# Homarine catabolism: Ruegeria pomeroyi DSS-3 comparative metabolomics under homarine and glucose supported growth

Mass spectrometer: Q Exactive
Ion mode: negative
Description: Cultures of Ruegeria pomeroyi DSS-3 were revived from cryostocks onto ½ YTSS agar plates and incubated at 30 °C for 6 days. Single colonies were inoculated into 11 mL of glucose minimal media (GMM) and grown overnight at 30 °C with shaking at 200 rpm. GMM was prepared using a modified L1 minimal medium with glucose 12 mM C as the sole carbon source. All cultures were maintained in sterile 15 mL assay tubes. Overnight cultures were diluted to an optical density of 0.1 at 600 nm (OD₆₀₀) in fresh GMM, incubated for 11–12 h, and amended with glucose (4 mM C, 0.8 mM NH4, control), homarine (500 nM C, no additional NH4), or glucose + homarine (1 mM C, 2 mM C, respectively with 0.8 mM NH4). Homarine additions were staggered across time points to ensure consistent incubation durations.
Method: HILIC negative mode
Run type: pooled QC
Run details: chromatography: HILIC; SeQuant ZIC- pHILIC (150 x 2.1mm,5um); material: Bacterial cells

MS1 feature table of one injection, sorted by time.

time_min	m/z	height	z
8.84	164.0344	4.8e4	-
8.85	163.0616	1.8e5	-
8.85	133.0509	1.5e5	-
8.85	108.0191	9.9e4	-
8.85	111.0188	8.5e4	-
8.85	189.0769	8.1e4	-
8.85	173.8280	5.8e4	-
8.85	69.0082	5.7e4	-
8.85	160.0507	5.6e4	-
8.85	173.0459	5.3e4	-
8.85	76.9868	4.9e4	-
8.85	187.0615	4.9e4	-
8.85	135.0665	4.7e4	-
8.85	132.8991	4.4e4	-
8.85	133.0397	4.3e4	-
8.85	164.0456	4.3e4	-
8.87	123.0665	6.5e4	-
8.87	162.0776	6.4e4	-
8.87	202.0727	6.3e4	-
8.87	329.1527	5.6e4	-
8.89	227.0227	6.3e4	-
8.90	330.1654	5.4e4	-
8.92	130.9562	3.7e5	-
8.93	65.0132	3.3e5	-
8.93	92.0242	2.8e5	-
8.93	188.0921	1.6e5	-
8.93	90.0085	6.8e4	-
8.93	152.8827	5.9e4	-
8.93	116.0242	4.9e4	-
8.93	127.0502	4.5e4	-
8.93	203.0926	4.3e4	-
8.95	223.0285	1.3e5	-
8.95	328.1684	1.2e5	-
8.95	76.0109	3.5e4	-
8.97	225.0256	1.5e5	-
8.97	135.8937	6.5e4	-
8.97	146.0350	3.8e4	-
8.97	155.9102	3.6e4	-
8.98	211.9308	1.8e5	-
8.98	110.0348	1.2e5	-
8.98	212.9280	1.1e5	-
8.98	125.0345	7.5e4	-
8.98	242.1033	7.2e4	-
8.98	61.0264	4.0e4	-
8.98	94.0034	3.6e4	-
9.00	336.8986	1.1e5	-
9.00	95.0238	8.0e4	-
9.00	84.0191	7.6e4	-
9.00	169.0974	7.5e4	-
9.00	126.0297	4.9e4	-
9.00	165.0774	4.9e4	-
9.01	314.9053	1.9e5	-
9.01	136.8906	1.7e5	-
9.01	214.0808	8.2e4	-
9.01	108.9950	4.3e4	-
9.01	238.1276	3.5e4	-
9.06	187.0969	1.3e5	-
9.06	61.0360	8.3e4	-
9.09	61.0165	1.4e5	-
9.09	257.9247	6.3e4	-
9.11	331.9189	1.8e5	-
9.11	61.0174	7.8e4	-
9.13	156.0424	7.9e4	-
9.13	198.0779	7.7e4	-
9.13	216.0882	4.2e4	-
9.14	172.0276	5.6e4	-
9.14	140.0455	4.1e4	-
9.20	81.0446	3.4e5	-
9.20	214.0800	5.7e4	-
9.22	116.0341	6.6e4	-
9.24	130.8881	9.2e4	-
9.25	247.0605	3.6e4	-
9.27	120.0556	1.5e5	-
9.27	160.0507	3.8e4	-
9.28	121.0508	1.5e5	-
9.28	122.0348	9.6e4	-
9.32	128.8910	8.6e4	-
9.32	72.0079	3.8e4	-
9.33	246.0571	4.0e5	-
9.39	84.9894	5.8e4	-
9.39	784.1499	4.0e4	-
9.41	62.9841	4.7e4	-
9.41	121.0989	4.7e4	-
9.45	197.9726	6.7e4	-
9.45	318.0610	6.3e4	-
9.45	214.0811	6.0e4	-
9.45	282.0845	5.1e4	-
9.45	197.9574	3.9e4	-
9.49	81.0446	2.6e5	-
9.49	144.9690	7.1e4	-
9.50	61.0166	7.8e4	-
9.52	289.1043	1.0e5	-
9.52	125.9452	5.9e4	-
9.52	121.0433	5.3e4	-
9.53	130.9562	2.2e5	-
9.53	136.8620	9.2e4	-
9.53	90.0085	6.4e4	-
9.53	119.0239	3.6e4	-
9.55	248.9795	4.3e4	-
9.55	250.0488	4.1e4	-
9.55	139.0503	4.1e4	-
9.56	277.0864	1.3e5	-
9.58	195.0536	2.9e5	1
9.58	128.0342	2.3e5	-
9.58	96.9209	1.4e5	-
9.58	160.0739	7.8e4	-
9.58	110.8978	6.7e4	-
9.59	115.0865	8.1e4	-
9.61	195.9756	1.4e5	-
9.61	203.1032	7.0e4	-
9.61	154.0170	5.0e4	-
9.61	217.0357	4.7e4	-
9.62	87.9714	1.3e5	-
9.62	108.9008	1.1e5	-
9.62	198.9537	8.9e4	-
9.64	106.9215	4.3e4	-
9.64	252.9416	3.8e4	-
9.65	88.0028	3.8e5	-
9.65	196.0644	1.2e5	-
9.67	142.9719	1.8e5	-
9.67	193.9785	1.1e5	-
9.68	74.9389	1.3e5	-
9.68	123.9482	4.9e4	-
9.70	140.9749	1.8e5	-
9.70	248.0538	1.8e5	-
9.70	89.9684	9.0e4	-
9.71	68.9945	7.8e4	-
9.75	117.0181	2.3e5	-
9.75	168.0236	5.2e4	-
9.78	145.0510	3.1e5	-
9.78	92.0242	2.6e5	-
9.78	131.0353	2.1e5	-
9.78	118.0399	1.7e5	-
9.78	107.0432	1.7e5	-
9.78	171.0668	1.6e5	-
9.78	133.0509	1.6e5	-
9.78	130.0400	1.6e5	-
9.78	159.0668	1.6e5	-
9.78	122.0348	1.4e5	-
9.78	157.0511	1.4e5	-
9.78	97.9719	8.6e4	-
9.78	198.0779	7.8e4	-
9.78	172.0620	6.3e4	-
9.78	173.0458	5.6e4	-
9.78	116.0242	5.0e4	-
9.78	202.0728	4.4e4	-
9.78	225.0889	4.4e4	-
9.78	140.0455	4.1e4	-
9.78	160.0507	3.8e4	-
9.78	138.0299	3.6e4	-
9.81	94.0034	3.8e4	-
9.82	99.9689	3.7e4	-
9.84	258.9210	2.3e5	-
9.84	61.0030	4.5e4	-
9.84	185.0216	3.7e4	-
9.85	132.8668	2.9e5	-
9.85	329.9226	1.7e5	-
9.85	276.9316	8.5e4	-
9.85	144.8687	7.2e4	-
9.85	112.0141	5.8e4	-
9.85	406.9022	4.7e4	-
9.87	115.0025	1.7e5	-
9.87	207.0294	9.8e4	-
9.89	332.9158	2.9e5	1
9.89	130.8882	1.4e5	-
9.89	173.0818	7.8e4	-
9.89	146.8658	7.1e4	-
9.89	132.8853	6.6e4	-
9.89	228.9952	3.9e4	-
9.90	130.9951	1.6e5	-
9.90	311.9120	1.0e5	-
9.90	259.9208	4.6e4	-
9.90	226.8339	4.2e4	-
9.92	312.9084	4.0e5	1
9.92	128.9981	2.3e5	-
9.92	159.0666	1.6e5	-
9.92	61.0164	1.3e5	-
9.92	128.8911	1.2e5	-
9.92	189.0771	9.3e4	-
9.92	146.0714	8.7e4	-
9.92	152.0456	5.5e4	-
9.92	225.0889	5.4e4	-
9.92	184.0618	4.7e4	-
9.92	191.0563	4.3e4	-
9.92	185.0823	3.8e4	-
9.93	81.0446	3.9e5	-
9.93	134.8936	3.4e5	-
9.93	175.0605	2.0e5	-
9.93	61.0169	1.1e5	-
9.93	152.8828	6.5e4	-
9.93	390.8858	4.3e4	-
9.95	130.9562	3.8e5	-
9.95	223.0286	1.5e5	-
9.95	225.0257	1.5e5	-
9.95	136.8906	1.1e5	-
9.95	173.8280	6.0e4	-
9.95	227.0227	5.9e4	-
9.95	216.0885	3.5e4	-
9.96	65.0132	2.7e5	-
9.96	116.0705	2.4e5	-
9.96	134.8640	2.1e5	-
9.96	131.0354	1.9e5	-
9.96	163.0617	1.7e5	-
9.96	157.0510	1.3e5	-
9.96	93.0082	1.0e5	-
9.96	242.1033	7.8e4	-
9.96	187.0611	7.5e4	-
9.96	84.0191	6.8e4	-
9.96	179.0558	5.3e4	-
9.96	329.1529	5.1e4	-
9.96	166.0613	4.9e4	-
9.96	155.9102	4.5e4	-
9.96	210.0780	3.8e4	-
9.98	201.0000	2.9e5	-
9.98	93.0134	8.1e4	-
9.98	150.8857	5.5e4	-
9.98	303.0019	4.3e4	-
9.98	138.0298	3.7e4	-
9.99	169.8331	3.7e5	-
9.99	167.8359	3.0e5	-
9.99	277.0929	1.9e5	-
9.99	170.8325	1.4e5	-
9.99	214.0802	9.4e4	-
9.99	199.0044	8.8e4	-
9.99	67.0289	4.6e4	-
9.99	227.2013	3.8e4	-
9.99	218.0197	3.6e4	-
10.01	171.8307	2.0e5	-
10.01	172.8295	9.3e4	-
10.01	108.0385	3.9e4	-
10.03	168.8354	1.1e5	-
10.04	364.8892	1.8e5	-
10.04	287.9116	1.3e5	-
10.04	100.9449	9.5e4	-
10.04	366.8863	8.2e4	-
10.04	289.9085	6.3e4	-
10.04	171.1382	6.1e4	-
10.04	268.9014	5.5e4	-
10.06	82.0398	1.6e5	-
10.06	72.9919	6.9e4	-
10.06	230.9163	6.1e4	-
10.06	202.0726	5.5e4	-
10.06	134.0713	4.8e4	-
10.06	119.0239	4.0e4	-
10.06	221.1544	4.0e4	-
10.06	346.8790	3.9e4	-
10.06	113.0345	3.6e4	-
10.06	168.0493	3.6e4	-
10.07	66.0085	1.4e5	-
10.07	90.9701	1.1e5	-
10.07	146.0350	4.9e4	-
10.07	138.9697	4.2e4	-
10.10	125.8990	4.4e4	-
10.12	227.2013	5.6e4	-
10.14	72.0079	5.5e4	-
10.14	115.0055	4.7e4	-
10.15	129.0183	2.2e5	-
10.15	239.1399	6.1e4	-
10.15	126.0297	5.2e4	-
10.15	176.9285	3.7e4	-
10.17	200.0936	3.7e4	-
10.20	195.9388	4.2e4	-
10.20	140.9850	3.8e4	-
10.22	136.0506	3.1e5	-
10.22	105.0446	2.5e5	-
10.22	150.0663	1.9e5	-
10.22	186.0778	1.8e5	-
10.22	61.1154	1.5e5	-
10.22	214.0811	1.4e5	-
10.22	210.0589	1.3e5	-
10.22	189.0771	1.1e5	-
10.22	134.0713	1.1e5	-
10.22	172.0620	7.2e4	-
10.22	108.0555	6.6e4	-
10.22	164.0457	6.5e4	-
10.22	156.9956	6.3e4	-
10.22	173.0457	6.1e4	-
10.22	133.0397	5.5e4	-
10.22	108.0385	4.8e4	-
10.22	133.0590	4.6e4	-
10.22	90.0085	3.8e4	-
10.22	204.9125	3.5e4	-
10.23	112.9844	3.3e5	-
10.23	61.0164	1.1e5	-
10.23	157.0358	1.0e5	-
10.23	156.9803	6.8e4	-
10.23	100.0392	6.3e4	-
10.23	61.0268	5.1e4	-
10.25	144.9745	4.7e4	-
10.25	157.0112	4.7e4	-
10.26	95.9749	1.9e5	-
10.26	93.0333	1.4e5	-
10.26	235.9533	1.3e5	-
10.26	61.0359	9.9e4	-
10.26	137.0346	6.3e4	-
10.30	115.0753	1.5e5	-
10.30	61.0055	4.8e4	-
10.30	283.6373	4.5e4	-
10.30	143.0704	4.1e4	-
10.31	207.0507	1.2e5	-
10.31	293.8911	8.1e4	-
10.31	156.9541	5.1e4	-
10.31	115.0055	5.0e4	-
10.31	123.9588	3.7e4	-
10.33	144.0557	8.0e4	-
10.33	93.0082	5.7e4	-
10.33	202.0728	5.6e4	-
10.34	98.9478	2.8e5	-
10.34	213.0737	1.6e5	-
10.34	199.1699	6.6e4	-
10.34	379.9751	6.3e4	-
10.34	72.0079	4.7e4	-
10.36	130.0272	8.3e4	-
10.36	235.1212	7.8e4	-
10.38	301.9978	9.4e4	-
10.38	87.0075	7.8e4	-
10.38	61.0260	6.3e4	-
10.39	127.0503	3.7e4	-
10.41	96.0555	6.4e4	-
10.41	116.0243	4.3e4	-
10.42	115.0025	3.9e5	-
10.42	118.0498	2.7e5	-
10.42	71.0126	1.2e5	-
10.42	292.0163	6.2e4	-
10.42	127.0251	5.1e4	-
10.42	323.9798	4.2e4	-
10.42	140.9851	4.0e4	-
10.44	354.8660	6.1e4	-
10.44	116.0342	5.0e4	-
10.44	165.0399	4.5e4	-
10.46	218.9631	4.6e4	-
10.47	155.9460	2.4e5	-
10.47	313.9311	9.3e4	-
10.51	189.0874	1.3e5	-
10.51	148.1122	4.6e4	-
10.52	122.9664	7.7e4	-
10.52	133.0397	3.7e4	-
10.54	213.0736	1.5e5	-
10.54	311.9017	1.4e5	-
10.54	234.9322	1.3e5	-
10.54	117.0909	6.9e4	-
10.54	108.9951	5.6e4	-
10.54	67.0289	5.5e4	-
10.56	322.8861	5.4e4	-
10.56	133.0590	5.4e4	-
10.56	136.9356	4.8e4	-
10.56	117.9275	4.1e4	-
10.57	194.9393	3.7e5	-
10.57	292.8915	3.3e5	-
10.57	233.9239	2.2e5	-
10.57	216.9214	6.8e4	-
10.57	129.0546	4.6e4	-
10.57	175.9536	4.6e4	-
10.59	134.9720	9.1e4	-
10.59	332.8840	8.1e4	-
10.59	312.8990	7.5e4	-
10.59	190.0728	6.0e4	-
10.59	167.0568	5.6e4	-
10.59	152.0456	5.2e4	-
10.59	160.0508	4.3e4	-
10.61	156.9432	1.7e5	-
10.62	228.9316	5.9e4	-
10.62	72.0079	5.5e4	-
10.62	193.0138	5.4e4	-
10.62	168.0494	3.8e4	-
10.64	188.9387	5.8e4	-
10.64	227.2010	5.6e4	-
10.64	93.0082	4.6e4	-
10.64	116.0341	4.0e4	-
10.65	272.8831	4.3e4	-
10.65	256.9143	3.8e4	-
10.67	116.9274	2.4e5	-
10.67	100.9844	1.7e5	-
10.67	237.0614	1.3e5	-
10.67	300.9041	8.3e4	-
10.67	139.0502	4.2e4	-
10.69	370.8688	1.0e5	-
10.69	80.0106	8.4e4	-
10.69	74.9926	5.0e4	-
10.70	61.0265	4.4e4	-
10.72	214.0811	1.2e5	-
10.72	156.9541	5.6e4	-
10.72	146.0238	3.6e4	-
10.72	204.9127	3.6e4	-
10.74	174.9613	1.1e5	-
10.74	162.9592	7.9e4	-
10.74	164.0456	4.6e4	-
10.75	144.9745	6.4e4	-
10.75	90.0086	5.5e4	-
10.75	210.9134	3.9e4	-
10.77	234.9213	1.4e5	-
10.79	116.9274	2.9e5	-
10.79	239.1400	5.2e4	-
10.79	123.9611	3.6e4	-
10.80	61.0167	1.9e5	-
10.80	195.0504	1.2e5	-
10.80	141.0005	7.6e4	-
10.80	473.2825	4.4e4	-
10.80	126.0297	3.9e4	-
10.82	195.9387	3.8e4	-
